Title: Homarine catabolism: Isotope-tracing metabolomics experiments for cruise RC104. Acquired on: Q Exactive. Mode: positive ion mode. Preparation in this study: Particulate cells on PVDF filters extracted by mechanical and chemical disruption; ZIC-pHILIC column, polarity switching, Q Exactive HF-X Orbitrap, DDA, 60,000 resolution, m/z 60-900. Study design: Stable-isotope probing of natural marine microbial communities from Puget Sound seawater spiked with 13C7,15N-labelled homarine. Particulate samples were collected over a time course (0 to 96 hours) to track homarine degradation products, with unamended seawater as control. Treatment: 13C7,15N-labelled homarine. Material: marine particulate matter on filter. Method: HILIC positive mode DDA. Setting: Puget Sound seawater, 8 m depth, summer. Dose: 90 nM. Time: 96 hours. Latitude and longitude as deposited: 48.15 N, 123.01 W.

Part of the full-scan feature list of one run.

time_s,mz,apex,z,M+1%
103,241.1066,2.1e4,-,-
103,83.0497,2.1e4,-,-
103,200.1642,2.1e4,-,-
103,268.1749,2.0e4,-,-
103,87.0445,1.4e4,-,-
104,229.1067,7.3e4,-,-
104,314.1955,5.8e4,-,-
104,394.2064,5.8e4,-,-
104,213.1118,4.8e4,-,-
104,340.2111,4.3e4,-,-
104,366.1752,4.3e4,-,-
104,249.1480,3.9e4,-,-
104,460.2755,3.8e4,-,-
104,382.2215,3.6e4,-,-
104,259.1688,3.1e4,-,-
104,332.2424,2.8e4,-,-
104,147.1166,2.5e4,-,-
104,372.2222,2.3e4,-,-
104,459.1830,2.3e4,-,-
104,312.1799,2.2e4,-,-
104,252.1437,1.7e4,-,-
104,330.1903,1.7e4,-,-
104,241.1431,1.7e4,-,-
104,263.1274,1.7e4,-,-
104,251.1274,1.6e4,-,-
104,356.1908,1.6e4,-,-
104,195.1014,1.5e4,-,-
104,382.1965,1.4e4,-,-
105,482.2589,7.0e4,-,-
105,183.1014,4.2e4,-,-
105,352.1595,4.2e4,-,-
105,246.2424,4.1e4,-,-
105,476.3061,4.0e4,-,-
105,328.1959,3.5e4,-,-
105,287.1120,3.0e4,-,-
105,211.1326,2.8e4,-,-
105,225.1481,2.7e4,-,-
105,163.0751,2.7e4,-,-
105,247.1325,2.6e4,-,-
105,506.2981,2.6e4,-,-
105,199.1883,2.6e4,-,-
105,556.2958,2.4e4,-,-
105,243.1224,2.0e4,-,-
105,216.1955,2.0e4,-,-
105,115.0543,2.0e4,-,-
105,626.2833,1.9e4,-,-
105,229.1430,1.9e4,-,-
107,418.2461,6.1e4,-,-
107,216.1227,5.9e4,-,-
107,193.1432,5.8e4,-,-
107,181.0856,5.6e4,-,-
107,244.1539,5.2e4,-,-
107,426.2326,3.6e4,-,-
107,462.2720,3.5e4,-,-
107,135.0803,3.4e4,-,-
107,422.2377,3.3e4,-,-
107,223.0961,2.7e4,-,-
107,516.2797,2.4e4,-,-
107,428.3000,2.3e4,-,-
107,221.1694,2.1e4,-,-
107,196.1177,2.1e4,-,-
107,203.1064,2.1e4,-,-
107,298.1644,1.7e4,-,-
107,194.1537,1.4e4,-,-
108,432.2797,8.1e4,-,-
108,454.2276,5.7e4,-,-
108,276.1802,5.0e4,-,-
108,210.1697,4.9e4,-,-
108,119.0856,4.3e4,-,-
108,398.2014,3.3e4,-,-
108,231.1376,2.9e4,-,-
108,404.2019,2.5e4,-,-
108,387.1756,2.0e4,-,-
108,385.2407,1.9e4,-,-
108,328.2323,1.9e4,-,-
108,332.1697,1.8e4,-,-
108,346.1854,1.6e4,-,-
110,248.1488,4.1e4,-,-
110,165.1119,3.4e4,-,-
110,182.1384,3.4e4,-,-
110,398.2167,3.0e4,-,-
110,300.1800,2.5e4,-,-
110,321.2054,1.9e4,-,-
110,518.2953,1.7e4,-,-
110,306.1905,1.7e4,-,-
110,290.1956,1.7e4,-,-
110,203.1428,1.6e4,-,-
110,258.1332,1.6e4,-,-
111,354.1752,6.9e4,-,-
111,187.0962,5.5e4,-,-
111,374.2201,5.4e4,-,-
111,196.1693,5.4e4,-,-
111,291.1432,5.3e4,-,-
111,117.0547,3.9e4,-,-
111,109.0650,3.9e4,-,-
111,347.1844,3.3e4,-,-
111,107.0857,3.3e4,-,-
111,231.0059,3.1e4,-,-
111,129.0698,3.0e4,-,-
111,426.2477,3.0e4,-,-
111,209.1169,2.9e4,-,-
111,171.1013,2.8e4,-,-
111,310.1491,2.5e4,-,-
111,157.1010,2.5e4,-,-
111,177.1271,2.3e4,-,-
111,309.2054,2.3e4,-,-
111,382.2065,2.3e4,-,-
111,367.2107,2.2e4,-,-
111,125.0961,2.2e4,-,-
111,483.2594,1.9e4,-,-
111,214.1434,1.9e4,-,-
111,378.2115,1.8e4,-,-
111,476.2483,1.7e4,-,-
111,414.2115,1.6e4,-,-
111,133.0637,1.6e4,-,-
111,348.1645,1.5e4,-,-
111,118.0319,1.4e4,-,-
113,245.1532,7.9e4,-,-
113,273.1844,5.2e4,-,-
113,354.2115,4.8e4,-,-
113,184.1694,4.5e4,-,-
113,289.2479,4.3e4,-,-
113,316.2225,3.9e4,-,-
113,356.2060,3.2e4,-,-
113,145.1010,2.9e4,-,-
113,171.1377,2.4e4,-,-
113,328.2588,2.4e4,-,-
113,297.1261,2.2e4,-,-
113,255.1334,2.1e4,-,-
113,328.2112,2.1e4,-,-
113,250.1645,2.0e4,-,-
113,185.0806,1.9e4,-,-
113,272.1487,1.8e4,-,-
113,143.0854,1.8e4,-,-
113,125.0597,1.7e4,-,-
113,376.1958,1.7e4,-,-
113,151.1115,1.6e4,-,-
113,135.1167,1.5e4,-,-
113,337.1485,1.5e4,-,-
113,418.2791,1.5e4,-,-
113,255.1224,1.3e4,-,-
114,215.1751,8.0e4,-,-
114,109.1013,6.0e4,-,-
114,291.1948,5.6e4,-,-
114,233.1532,5.4e4,-,-
114,131.0854,4.5e4,-,-
114,295.1571,4.5e4,-,-
114,165.0908,4.3e4,-,-
114,271.1687,3.8e4,-,-
114,191.1064,3.6e4,-,-
114,215.1275,3.5e4,-,-
114,175.1115,3.1e4,-,-
114,204.0686,3.0e4,-,-
114,155.1064,2.1e4,-,-
114,251.1637,2.1e4,-,-
114,442.2276,1.9e4,-,-
114,326.1955,1.6e4,-,-
115,272.1851,2.9e4,-,-
115,267.1586,2.8e4,-,-
115,260.1852,2.6e4,-,-
115,389.1928,1.8e4,-,-
117,102.0916,4.5e4,-,-
117,233.1016,4.3e4,-,-
117,236.1125,4.1e4,-,-
117,430.2276,3.2e4,-,-
117,268.1386,3.1e4,-,-
117,246.1696,2.9e4,-,-
117,168.1017,2.0e4,-,-
117,444.2950,1.8e4,-,-
117,286.2005,1.7e4,-,-
117,362.1802,1.5e4,-,-
118,181.1220,6.4e4,-,-
118,146.0598,3.1e4,-,-
118,373.2770,3.1e4,-,-
118,562.3215,2.3e4,-,-
118,383.1030,2.1e4,-,-
118,143.1065,1.8e4,-,-
118,328.1748,1.5e4,-,-
118,139.1115,1.5e4,-,-
118,342.2378,1.5e4,-,-
118,500.2331,1.4e4,-,-
120,218.2111,7.5e4,-,-
120,116.1071,6.4e4,-,-
120,251.1305,5.9e4,-,-
120,167.1064,5.4e4,-,-
120,422.2014,3.0e4,-,-
120,158.1174,2.4e4,-,-
120,185.1170,2.3e4,-,-
120,195.1014,1.9e4,-,-
120,304.2112,1.6e4,-,-
120,297.1690,1.4e4,-,-
121,174.1486,5.2e4,-,-
121,428.2636,3.6e4,-,-
121,219.0566,2.4e4,-,-
121,192.1228,2.0e4,-,-
121,302.1592,1.9e4,-,-
121,228.1227,1.3e4,-,-
123,343.2949,5.5e4,-,-
123,212.1641,4.2e4,-,-
123,284.2061,4.0e4,-,-
